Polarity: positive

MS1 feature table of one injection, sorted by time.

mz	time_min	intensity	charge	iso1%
613.110	4.22	1.8e4	-	-
613.235	4.22	1.5e4	-	-
850.722	4.22	1.5e4	-	-
718.288	4.22	1.4e4	3	98
614.229	4.22	1.4e4	-	-
618.390	4.22	1.3e4	-	-
859.727	4.22	1.0e4	-	-
619.667	4.23	2.7e4	-	-
625.388	4.23	2.3e4	-	-
711.770	4.23	2.2e4	-	-
625.955	4.23	2.0e4	-	-
626.103	4.23	2.0e4	-	-
618.820	4.23	1.9e4	-	-
719.113	4.23	1.7e4	3	85
625.247	4.23	1.6e4	-	-
615.964	4.23	1.5e4	-	-
726.614	4.23	1.5e4	-	-
720.274	4.23	1.5e4	-	-
726.450	4.23	1.4e4	-	-
620.662	4.23	1.4e4	-	-
624.539	4.23	1.4e4	-	-
727.283	4.23	1.3e4	-	-
727.448	4.23	1.3e4	-	-
733.790	4.23	1.2e4	-	-
255.945	4.23	1.2e4	-	-
618.120	4.23	9.3e3	-	-
631.680	4.23	2.1e4	-	-
631.824	4.23	1.8e4	-	-
624.684	4.23	1.7e4	-	-
630.976	4.23	1.6e4	-	-
625.533	4.23	1.6e4	-	-
637.830	4.23	1.5e4	-	-
638.673	4.23	1.3e4	-	-
632.390	4.23	1.3e4	-	-
733.952	4.23	1.2e4	-	-
725.791	4.23	1.2e4	-	-
741.293	4.23	1.1e4	-	-
620.095	4.23	1.1e4	-	-
741.126	4.23	9.2e3	-	-
635.674	4.23	9.1e3	-	-
637.979	4.24	1.5e4	-	-
638.112	4.24	9.6e3	-	-
637.126	4.24	8.9e3	-	-
734.621	4.24	8.5e3	-	-
632.953	4.24	7.2e3	-	-
237.002	4.24	6.7e3	-	-
650.401	4.24	8.9e3	-	-
455.289	4.25	1.6e4	-	-
650.552	4.25	7.1e3	-	-
929.040	4.26	8.0e3	-	-
479.143	4.27	3.3e4	1	18
470.136	4.27	6.6e3	-	-
439.161	4.27	5.5e3	-	-
429.239	4.28	7.9e3	-	-
202.216	4.28	1.1e4	-	-
398.342	4.29	6.5e3	-	-
290.074	4.29	8.8e3	-	-
255.945	4.30	9.2e3	-	-
353.230	4.31	9.1e3	-	-
261.110	4.31	4.5e4	-	-
279.092	4.32	7.9e3	1	21
262.236	4.34	1.4e4	-	-
272.933	4.34	7.6e3	-	-
199.182	4.35	2.6e4	-	-
255.945	4.35	1.0e4	-	-
758.561	4.35	5.6e3	-	-
558.361	4.36	4.7e4	1	25
738.434	4.36	6.5e3	1	45
227.124	4.36	5.3e3	-	-
412.284	4.38	4.1e4	1	26
430.295	4.38	2.7e4	1	28
504.265	4.38	1.3e4	1	29
488.294	4.38	1.2e4	-	-
414.296	4.38	6.5e3	-	-
246.151	4.41	1.7e4	-	-
218.151	4.45	5.8e3	-	-
255.942	4.49	1.1e4	-	-
160.986	4.49	8.5e3	-	-
236.999	4.50	5.6e3	-	-
279.094	4.51	6.0e4	-	-
298.043	4.51	4.5e4	-	-
241.980	4.51	2.4e4	-	-
316.054	4.51	1.6e4	-	-
198.939	4.51	1.6e4	-	-
188.918	4.51	1.3e4	-	-
318.876	4.51	1.1e4	-	-
101.950	4.51	1.1e4	-	-
177.951	4.55	5.5e3	-	-
557.220	4.56	9.3e3	1	32
255.945	4.59	1.1e4	-	-
367.134	4.62	6.7e3	-	-
218.151	4.62	5.8e3	-	-
250.177	4.63	1.6e4	-	-
218.148	4.65	5.5e3	-	-
271.188	4.70	1.2e4	-	-
255.942	4.70	1.1e4	-	-
225.195	4.71	4.6e4	1	15
247.176	4.71	5.8e3	-	-
223.063	4.72	1.8e4	1	20
325.025	4.72	8.3e3	1	25
225.041	4.72	5.9e3	-	-
292.150	4.73	1.9e4	-	-
165.046	4.75	6.6e3	-	-
128.019	4.76	1.0e4	-	-
236.999	4.77	6.4e3	-	-
156.041	4.78	1.0e4	-	-
255.945	4.79	1.1e4	-	-
369.105	4.80	1.1e4	1	19
272.936	4.80	8.4e3	-	-
255.942	4.81	1.2e4	-	-
139.017	4.81	5.6e3	-	-
355.263	4.83	3.2e4	1	24
373.273	4.83	1.1e4	1	24
353.156	4.83	9.0e3	1	20
309.131	4.86	2.7e4	1	16
255.945	4.86	1.2e4	-	-
365.276	4.86	7.0e3	1	20
130.966	4.88	2.8e4	-	-
112.978	4.88	1.3e4	-	-
236.999	4.88	5.5e3	-	-
274.442	4.89	2.3e4	-	-
288.287	4.89	6.4e3	-	-
208.943	4.90	6.4e3	-	-
299.183	4.90	3.2e4	1	14
472.301	4.90	7.0e3	1	27
414.301	4.91	4.8e4	1	26
488.266	4.91	6.5e3	1	34
230.246	4.91	5.2e4	1	13
128.950	4.91	1.4e4	-	-
272.933	4.91	9.3e3	-	-
231.253	4.91	6.9e3	-	-
237.002	4.92	5.8e3	-	-
143.996	4.94	3.0e4	-	-
272.936	4.95	8.6e3	-	-
272.933	4.96	9.3e3	-	-
344.218	4.96	6.1e3	-	-
288.291	4.97	1.0e4	-	-
288.287	4.97	1.0e4	-	-
177.952	4.97	5.8e3	-	-
385.302	4.97	5.8e3	-	-
126.991	4.98	5.8e3	-	-
218.151	4.98	5.8e3	-	-
236.999	4.99	6.0e3	-	-
142.976	5.00	3.8e4	-	-
134.117	5.01	6.0e3	-	-
279.094	5.01	5.7e4	1	15
298.042	5.01	4.0e4	-	-
188.918	5.01	1.4e4	-	-
318.877	5.01	1.3e4	-	-
231.907	5.01	1.2e4	-	-
273.953	5.01	6.1e3	-	-
414.300	5.02	3.9e4	1	26
255.942	5.02	1.3e4	-	-
158.961	5.02	1.1e4	-	-
272.257	5.02	9.9e3	-	-
472.301	5.02	6.9e3	-	-
432.311	5.02	5.4e3	-	-
236.999	5.05	5.7e3	-	-
184.002	5.07	1.3e4	-	-
443.231	5.08	7.5e3	1	27
289.292	5.08	6.8e3	-	-
255.942	5.10	1.2e4	-	-
491.228	5.10	5.8e4	1	22
318.104	5.10	1.2e4	1	17
391.192	5.10	7.4e3	-	-
215.158	5.11	4.6e4	1	12
535.205	5.11	2.3e4	1	24
110.008	5.13	1.8e4	-	-
214.252	5.14	2.4e4	-	-
348.988	5.16	7.0e3	-	-
350.985	5.16	7.0e3	-	-
256.299	5.18	7.5e3	-	-
236.999	5.19	5.7e3	-	-
419.239	5.19	5.4e3	-	-
230.246	5.21	3.2e4	1	15
97.992	5.21	4.5e4	-	-
344.281	5.22	1.2e4	-	-
344.277	5.22	1.0e4	-	-
255.942	5.24	1.2e4	-	-
239.966	5.24	9.0e3	-	-
218.151	5.24	5.4e3	-	-
126.990	5.27	6.0e3	-	-
358.216	5.28	1.1e4	-	-
839.463	5.28	7.2e3	-	-
238.216	5.28	5.5e3	-	-
839.667	5.28	6.3e3	-	-
199.187	5.31	6.5e3	-	-
280.263	5.31	5.0e4	1	18
298.274	5.31	7.7e3	1	23
174.127	5.32	2.5e4	1	13
281.264	5.32	9.5e3	-	-
387.322	5.32	5.8e4	1	18
324.234	5.33	1.2e4	1	24
255.945	5.33	1.1e4	-	-
372.232	5.35	8.5e3	1	34
185.114	5.35	7.1e3	-	-
272.933	5.36	8.9e3	-	-
237.002	5.40	5.4e3	-	-
437.193	5.41	2.2e4	1	24
453.166	5.41	7.5e3	1	28
